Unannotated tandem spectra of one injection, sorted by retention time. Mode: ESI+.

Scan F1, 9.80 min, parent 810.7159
low (≤ 5 %)	627.5286
mid (5–30 %)	88.1125; 184.0723; 264.2673; 523.4727; 612.6124; 630.6177; 751.5202; 792.6702
high (> 30 %)	551.5027

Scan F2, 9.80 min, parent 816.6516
mid (5–30 %)	184.0730; 495.4424; 517.4261; 545.4576; 547.4718; 571.4744; 573.4869; 577.5197; 799.6834
high (> 30 %)	519.4424; 543.4421; 549.4894; 575.5042; 601.5188

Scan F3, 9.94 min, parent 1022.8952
low (≤ 5 %)	622.6059; 765.5766
mid (5–30 %)	264.2678; 604.6039; 632.6306; 849.6702
high (> 30 %)	1004.8711; 1022.8925

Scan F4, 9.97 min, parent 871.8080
mid (5–30 %)	263.2369; 571.4727; 572.4753; 575.5015; 598.4916; 602.5191; 836.7216; 868.9733
high (> 30 %)	573.4862; 574.4893; 576.5052; 599.5022; 600.5056; 854.7294

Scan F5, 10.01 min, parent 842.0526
low (≤ 5 %)	599.4868
mid (5–30 %)	423.4323; 496.4446; 571.4490; 571.4768; 577.5366
high (> 30 %)	184.0730; 823.7256

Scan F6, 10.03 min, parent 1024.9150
low (≤ 5 %)	184.0743; 302.3050; 401.2980; 563.5352; 577.5468; 578.5908; 634.6382; 740.6254; 768.6728; 1006.9235
mid (5–30 %)	606.6226; 624.6242; 652.6581
high (> 30 %)	1024.9017

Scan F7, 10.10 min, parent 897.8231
mid (5–30 %)	261.2216; 263.2373; 574.4905; 576.5065; 626.5231; 862.7360; 894.9064
high (> 30 %)	597.4866; 598.4897; 599.5013; 600.5044; 601.5178; 602.5204; 880.7437

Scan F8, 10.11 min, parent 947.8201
low (≤ 5 %)	312.2402; 339.2893; 944.7586
mid (5–30 %)	311.2375; 599.5015; 600.5070; 626.5201; 647.5032; 649.5189
high (> 30 %)	601.5184; 602.5219; 648.5061; 650.5223; 930.7635

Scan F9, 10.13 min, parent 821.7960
mid (5–30 %)	577.5193; 578.5212; 604.5385; 804.7155
high (> 30 %)	521.4560; 522.4594; 523.4709; 524.4738; 547.4706; 548.4741; 549.4858; 550.4890; 575.5021; 576.5055

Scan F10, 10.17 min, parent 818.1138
low (≤ 5 %)	186.0808; 731.5685
mid (5–30 %)	185.0789; 547.4556; 633.5627
high (> 30 %)	184.0738

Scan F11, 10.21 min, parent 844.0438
mid (5–30 %)	185.0761; 571.4919; 573.4841; 825.7086; 825.7399
high (> 30 %)	184.0729

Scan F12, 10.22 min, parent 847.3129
mid (5–30 %)	547.4728; 548.4763; 550.4922; 551.5036; 552.5081; 576.5074; 577.5190; 601.5187; 829.7270; 830.7326
high (> 30 %)	549.4877; 573.4882; 574.4912; 575.5035

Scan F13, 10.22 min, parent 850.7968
mid (5–30 %)	553.5005; 554.5106; 574.4914; 604.5343; 605.5362; 833.7456
high (> 30 %)	550.4843; 551.4962; 552.5016; 575.4918; 576.5051; 577.5063; 578.5190; 579.5237

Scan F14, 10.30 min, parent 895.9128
mid (5–30 %)	89.1167; 549.4827; 598.5002; 623.4871; 690.6495; 878.7474
high (> 30 %)	88.1129; 184.0727; 550.4884; 551.5064; 623.5140; 712.6337; 836.6287

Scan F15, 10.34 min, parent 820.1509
low (≤ 5 %)	313.2661
mid (5–30 %)	184.0707; 521.4457; 521.4670; 523.4644; 523.4843; 547.4608; 547.4852; 548.4765; 577.5350; 634.5853
high (> 30 %)	549.4842; 575.4889; 575.5179

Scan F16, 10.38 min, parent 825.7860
low (≤ 5 %)	523.4684
mid (5–30 %)	240.2403; 524.4685; 525.4758; 526.4882; 549.4904; 550.5115; 579.5305; 580.5400
high (> 30 %)	550.4888; 551.4944; 552.5005; 553.5069; 554.5131

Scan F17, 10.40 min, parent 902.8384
low (≤ 5 %)	263.2369; 265.2516; 899.9229
mid (5–30 %)	867.7715
high (> 30 %)	601.5197; 602.5229; 603.5264; 604.5381; 605.5416; 885.7828

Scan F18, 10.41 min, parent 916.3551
low (≤ 5 %)	614.8943
mid (5–30 %)	59.0628; 610.8740
high (> 30 %)	611.8795; 612.8867; 613.8905

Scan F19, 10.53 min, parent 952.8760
mid (5–30 %)	601.5177; 604.5375; 605.5437; 606.5536; 607.5561; 625.5184; 629.5499; 651.5285; 917.7930
high (> 30 %)	603.5341; 627.5331; 653.5495; 655.5646; 935.8068

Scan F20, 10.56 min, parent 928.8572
mid (5–30 %)	578.5211; 579.5264; 601.5170; 604.5386; 605.5445; 606.5510; 627.5264; 628.5375; 631.5615; 654.5555; 655.5569
high (> 30 %)	603.5365; 629.5483; 911.7979

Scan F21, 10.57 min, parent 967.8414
low (≤ 5 %)	59.0635; 605.5521; 618.5430; 885.7789; 907.7122; 907.7547
mid (5–30 %)	605.5405; 881.7551; 907.7845; 909.7842
high (> 30 %)	882.7512; 882.7805; 967.8358

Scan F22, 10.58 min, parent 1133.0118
low (≤ 5 %)	262.2516; 264.2704; 485.3791; 602.5795; 604.6077; 612.6157; 614.6072; 620.5823; 632.6414; 648.6383
mid (5–30 %)	630.6136; 1115.0255
high (> 30 %)	1114.9891; 1133.0002

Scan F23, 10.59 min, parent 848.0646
mid (5–30 %)	548.4866; 549.4816; 551.5070; 577.5299; 662.6212
high (> 30 %)	184.0715; 547.4692; 548.4548; 550.4954; 573.4883; 574.4856; 575.5087; 576.4914; 576.5132

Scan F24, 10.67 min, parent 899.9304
low (≤ 5 %)	577.5251; 864.7569
mid (5–30 %)	184.0731; 578.5234; 603.5372; 604.5380; 626.5264
high (> 30 %)	599.5034; 600.5088; 601.5184; 602.5201; 882.7618

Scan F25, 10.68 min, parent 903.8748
mid (5–30 %)	265.2526; 576.5074; 578.5236; 629.5513; 630.5544; 868.7856; 900.9398
high (> 30 %)	601.5176; 602.5215; 603.5325; 604.5364; 605.5500; 606.5516; 886.7941

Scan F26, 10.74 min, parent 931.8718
mid (5–30 %)	59.0627; 602.5214; 605.5410; 606.5494; 607.5563; 629.5453; 633.5724; 634.5732
high (> 30 %)	603.5322; 604.5367; 630.5515; 631.5629; 632.5692; 914.8207

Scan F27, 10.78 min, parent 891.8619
mid (5–30 %)	576.5062; 577.5180; 578.5226; 589.5200; 593.5496; 594.5534; 606.5526; 617.5495
high (> 30 %)	590.5215; 591.5341; 592.5383; 603.5347; 604.5385; 618.5537

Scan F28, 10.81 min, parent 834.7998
mid (5–30 %)	184.0711; 535.5146; 547.4648; 563.5297; 563.5571; 575.5005; 575.5285; 577.5116; 577.5444; 661.6216; 817.7886
high (> 30 %)	537.5176; 561.5237; 834.8111

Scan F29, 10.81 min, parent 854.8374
mid (5–30 %)	551.5007; 579.5344
high (> 30 %)	552.5067; 553.5102; 580.5385; 581.5419

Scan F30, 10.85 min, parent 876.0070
low (≤ 5 %)	184.0729; 689.6532; 840.7498
mid (5–30 %)	603.5322; 604.5433; 690.6457; 858.7667
high (> 30 %)	575.5049; 576.5082; 577.5198; 578.5220; 601.5203; 602.5234

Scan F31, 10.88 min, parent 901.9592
low (≤ 5 %)	600.5075
mid (5–30 %)	184.0729; 884.7757
high (> 30 %)	601.5183; 602.5230; 603.5318; 604.5384

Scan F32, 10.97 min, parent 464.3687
low (≤ 5 %)	149.0294
mid (5–30 %)	88.1200; 343.0219; 429.0888; 431.0898; 447.1179; 447.2159
high (> 30 %)	74.0975

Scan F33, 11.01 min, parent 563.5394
low (≤ 5 %)	57.0346; 57.0729; 71.0930; 85.1039; 239.2314
mid (5–30 %)	285.1698
high (> 30 %)	563.5400

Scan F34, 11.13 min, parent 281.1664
low (≤ 5 %)	121.0293; 122.0303; 123.0336; 205.0854
mid (5–30 %)	206.0902; 207.0918; 281.1657
high (> 30 %)	149.0223; 150.0260; 151.0279

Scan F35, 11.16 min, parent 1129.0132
low (≤ 5 %)	549.4884; 551.5009; 573.4852; 599.5030; 601.5183; 603.5316; 857.7603
mid (5–30 %)	575.5023; 577.5176; 829.7224; 831.7429; 855.7440; 1111.9855
high (> 30 %)	1129.0105

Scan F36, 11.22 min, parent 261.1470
mid (5–30 %)	99.9799; 140.9839; 141.0040; 142.0307; 142.0837; 158.9924; 159.0307; 243.1563
high (> 30 %)	98.9739; 140.0036; 160.0388; 184.1076

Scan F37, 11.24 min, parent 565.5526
low (≤ 5 %)	71.0881; 548.4097
mid (5–30 %)	310.3051
high (> 30 %)	565.5523

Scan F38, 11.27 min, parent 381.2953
high (> 30 %)	102.1284; 103.1312

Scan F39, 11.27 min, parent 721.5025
low (≤ 5 %)	59.0619
mid (5–30 %)	623.5028
high (> 30 %)	606.5501; 721.5109

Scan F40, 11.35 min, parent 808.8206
low (≤ 5 %)	184.0737
mid (5–30 %)	790.6500
high (> 30 %)	535.5449; 808.8094

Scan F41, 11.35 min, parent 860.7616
low (≤ 5 %)	184.0726; 587.4904; 587.5163
mid (5–30 %)	561.4882; 563.4973; 563.5728; 575.5045; 587.5746; 589.5112; 589.5918; 601.5139; 675.6250; 843.8188
high (> 30 %)	561.5594

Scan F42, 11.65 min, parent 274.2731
low (≤ 5 %)	102.0943; 113.9613; 131.0788; 133.1000; 143.1522; 154.9842; 172.9849; 172.9957; 173.1271; 239.1965; 257.1237; 257.1344
mid (5–30 %)	256.2638
high (> 30 %)	274.2766

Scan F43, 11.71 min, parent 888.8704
low (≤ 5 %)	871.9060
mid (5–30 %)	533.5298; 591.5352; 591.6081; 601.5220; 603.5350; 615.6071; 617.6257; 689.6461; 703.6617; 871.7690
high (> 30 %)	589.5164; 589.5959; 888.8811

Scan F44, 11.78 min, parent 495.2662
low (≤ 5 %)	301.1404
mid (5–30 %)	477.2304
high (> 30 %)	413.2654; 495.2597

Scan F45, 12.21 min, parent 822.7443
low (≤ 5 %)	548.4741
mid (5–30 %)	523.4698; 551.5026; 577.5167
high (> 30 %)	549.4868; 822.7497

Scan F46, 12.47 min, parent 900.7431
low (≤ 5 %)	599.5048
mid (5–30 %)	883.7762
high (> 30 %)	601.5195; 603.5337

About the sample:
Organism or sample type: Mus musculus
Strain: C57BL/6
Material: sciatic nerve
Treatment: high-fat diet
Time: 16 weeks of age
Data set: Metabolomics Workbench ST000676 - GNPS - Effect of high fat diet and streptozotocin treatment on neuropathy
